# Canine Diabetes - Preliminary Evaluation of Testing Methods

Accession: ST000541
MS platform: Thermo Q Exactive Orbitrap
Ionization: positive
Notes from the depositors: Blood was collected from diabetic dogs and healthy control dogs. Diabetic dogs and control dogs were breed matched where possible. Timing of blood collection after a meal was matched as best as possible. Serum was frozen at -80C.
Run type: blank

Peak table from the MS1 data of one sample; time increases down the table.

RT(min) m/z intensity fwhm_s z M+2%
14.92 89.008 4.4e5 1 - -
14.92 91.008 3.4e5 5 - -
14.92 71.085 3.4e5 2 - -
14.92 85.101 1.5e5 3 - -
14.92 92.006 1.1e5 1 - -
14.92 181.122 7.5e4 3 - -
14.93 90.526 5.6e5 1 - -
14.93 121.023 3.7e5 6 - -
14.93 241.884 2.5e5 3 - -
14.93 242.678 2.4e5 2 - -
14.93 70.991 2.2e5 3 - -
14.93 120.527 1.2e5 2 - -
14.93 333.298 3.7e5 7 - -
14.93 78.999 1.3e5 2 - -
14.93 71.085 3.5e5 2 - -
14.93 197.152 8.2e4 2 - -
14.93 618.601 7.6e4 4 - -
14.94 575.578 8.6e4 2 - -
14.94 356.285 1.3e5 7 - -
14.94 161.980 9.1e4 2 - -
14.94 334.303 9.0e4 5 - -
14.94 253.215 7.6e4 1 - -
14.95 299.256 2.3e5 3 1 -
14.95 83.040 1.5e5 4 - -
14.95 339.288 9.6e4 8 - -
14.95 92.503 2.6e5 1 - -
14.95 101.011 7.8e4 1 - -
14.95 86.096 6.8e4 1 - -
14.96 92.006 1.3e5 2 - -
14.96 88.509 9.6e4 4 - -
14.96 196.994 8.4e4 1 - -
14.96 89.008 5.3e5 5 - -
14.96 83.080 1.4e5 5 - -
14.96 98.961 9.4e4 2 - -
14.96 207.500 7.3e4 2 - -
14.96 284.910 3.2e5 203 - -
14.96 171.101 7.7e4 3 - -
14.96 113.071 7.5e4 1 - -
14.96 237.019 7.3e4 2 - -
14.96 131.575 6.7e4 4 - -
14.96 238.180 6.5e4 1 - -
14.97 443.333 1.3e5 5 - -
14.97 102.066 1.2e5 4 - -
14.97 114.518 1.0e5 2 - -
14.97 138.541 9.8e4 2 - -
14.97 91.008 3.2e5 1 - -
14.98 70.991 2.0e5 4 - -
14.98 85.101 6.6e4 2 - -
14.99 261.466 7.6e4 1 - -
14.99 81.520 3.8e5 1 - -
14.99 92.006 1.4e5 2 - -
14.99 129.091 8.8e4 66 - -
14.99 184.485 6.9e4 2 - -
14.99 91.008 3.4e5 1 - -
14.99 84.057 1.9e5 2 - -
15.00 92.503 3.3e5 5 - -
15.00 439.381 8.7e4 4 - -
15.00 114.518 1.0e5 4 - -
15.00 180.989 7.7e4 9 - -
15.00 127.075 6.9e4 21 - -
15.01 81.520 4.6e5 4 - -
15.01 77.999 8.1e4 2 - -
15.02 211.169 7.0e4 1 - -
15.02 137.037 6.9e4 2 - -
15.02 241.215 1.2e5 8 - -
15.03 92.006 1.3e5 2 - -
15.03 129.127 7.4e4 3 - -
15.03 852.247 6.8e4 1 - -
15.03 113.070 1.8e5 1 - -
15.03 84.057 1.4e5 1 - -
15.03 122.071 1.0e5 2 - -
15.03 128.082 7.5e4 1 - -
15.04 91.008 3.2e5 2 - -
15.04 111.116 2.4e5 2 1 -
15.04 403.232 2.1e5 2 - -
15.04 425.214 1.1e5 2 1 -
15.04 306.300 7.9e4 6 - -
15.05 92.006 1.4e5 2 - -
15.05 311.254 1.9e5 6 - -
15.05 91.008 3.2e5 2 - -
15.05 289.273 1.4e5 5 - -
15.05 301.216 9.9e4 2 - -
15.05 242.188 8.0e4 2 - -
15.05 107.070 7.5e4 5 - -
15.06 89.008 5.2e5 3 - -
15.06 84.057 1.3e5 4 - -
15.06 102.066 1.2e5 4 - -
15.06 83.041 6.9e4 4 - -
15.07 81.520 3.9e5 1 - -
15.07 91.008 3.2e5 1 - -
15.07 283.262 9.8e4 8 - -
15.07 111.142 6.8e4 4 - -
15.08 70.991 2.0e5 3 - -
15.08 299.257 1.7e5 3 1 -
15.08 110.897 7.3e4 3 - -
15.09 92.006 1.3e5 2 - -
15.09 377.325 1.0e5 7 - -
15.09 395.355 7.9e4 7 - -
15.10 89.008 5.1e5 3 - -
15.10 113.070 1.2e5 1 - -
15.10 85.076 8.1e4 1 - -
15.10 110.989 3.0e5 10 - -
15.11 371.182 5.2e5 2 1 -
15.11 114.518 9.1e4 8 - -
15.11 85.076 4.8e5 1 - -
15.11 349.200 4.3e5 2 1 -
15.11 366.226 2.3e5 2 1 -
15.11 149.023 2.2e5 3 - -
15.12 89.008 4.9e5 2 - -
15.12 70.991 1.7e5 3 - -
15.12 81.520 4.4e5 11 - -
15.12 628.193 8.4e4 8 - -
15.13 113.070 1.2e5 1 - -
15.13 84.058 1.2e5 3 - -
15.13 197.190 6.9e4 26 - -
15.13 83.041 6.5e4 31 - -
15.13 85.076 3.7e5 1 - -
15.13 300.289 3.0e5 3 1 -
15.13 111.054 1.1e5 3 - -
15.14 101.060 1.0e5 18 - -
15.15 91.008 3.7e5 8 - -
15.15 88.509 7.4e4 9 - -
15.16 85.076 5.2e5 1 - -
15.16 92.006 1.2e5 6 - -
15.16 90.526 4.2e5 58 - -
15.16 70.991 1.8e5 3 - -
15.16 91.006 1.5e5 6 - -
15.17 84.058 1.3e5 5 - -
15.18 280.263 8.8e4 3 - -
15.18 90.008 8.2e4 14 - -
15.19 403.247 1.1e5 3 1 -
15.19 125.096 4.6e5 3 - -
15.19 279.158 2.8e5 5 1 -
15.19 438.284 2.3e5 2 1 -
15.20 443.239 4.9e5 2 1 -
15.20 143.106 1.4e5 4 - -
15.21 327.325 6.8e4 3 - -
15.21 92.006 1.1e5 4 - -
15.22 111.054 1.2e5 2 - -
15.23 89.008 5.2e5 7 - -
15.23 70.991 1.7e5 5 - -
15.23 438.378 1.0e5 4 1 -
15.23 273.129 9.9e4 2 - -
15.24 429.260 4.5e5 2 1 -
15.24 424.305 1.6e5 2 1 -
15.24 92.503 2.8e5 7 - -
15.25 102.066 1.2e5 14 - -
15.25 131.492 6.7e4 4 - -
15.25 85.076 3.8e5 1 - -
15.25 113.070 1.2e5 1 - -
15.25 140.082 8.2e4 1 - -
15.25 128.082 6.6e4 1 - -
15.26 91.008 3.7e5 6 - -
15.27 111.054 1.2e5 2 - -
15.27 70.991 1.6e5 2 - -
15.28 356.351 2.8e5 2 1 -
15.28 338.340 1.8e5 4 - -
15.28 378.333 1.0e5 2 - -
15.28 92.006 1.3e5 3 - -
15.28 93.503 8.4e4 2 - -
15.28 165.983 6.8e4 3 - -
15.29 89.008 4.7e5 3 - -
15.30 114.518 1.1e5 3 - -
15.30 185.153 7.9e4 32 - -
15.30 111.142 7.4e4 3 - -
15.31 84.057 1.0e5 1 - -
15.31 283.262 1.0e5 5 - -
15.31 92.006 1.0e5 2 - -
15.32 135.066 6.6e4 1 - -
15.33 81.520 3.6e5 1 - -
15.33 114.518 8.1e4 10 - -
15.33 70.991 1.7e5 5 - -
15.33 394.353 1.4e5 4 - -
15.34 102.066 8.6e4 2 - -
15.35 91.008 3.6e5 2 - -
15.36 84.058 1.1e5 4 - -
15.36 776.231 7.2e4 11 - -
15.36 81.520 3.6e5 4 - -
15.36 92.503 2.9e5 6 - -
15.36 92.006 9.9e4 2 - -
15.36 93.503 8.9e4 10 - -
15.36 102.066 8.0e4 2 - -
15.36 378.333 7.5e4 3 - -
15.36 110.897 7.1e4 2 - -
15.37 103.086 3.2e5 1 - -
15.37 356.351 2.4e5 3 1 -
15.37 113.070 2.3e5 1 - -
15.37 126.102 1.3e5 1 - -
15.37 140.082 1.2e5 1 - -
15.37 128.082 1.1e5 1 - -
15.37 112.086 8.0e4 2 - -
15.37 90.008 7.0e4 4 - -
15.38 228.232 6.8e4 4 - -
15.39 89.008 4.9e5 3 - -
15.39 91.008 3.4e5 1 - -
15.40 70.991 1.8e5 2 - -
15.40 102.066 1.0e5 9 - -
15.40 111.143 7.2e4 1 - -
15.40 111.066 6.9e4 1 - -
15.41 85.076 4.4e5 1 - -
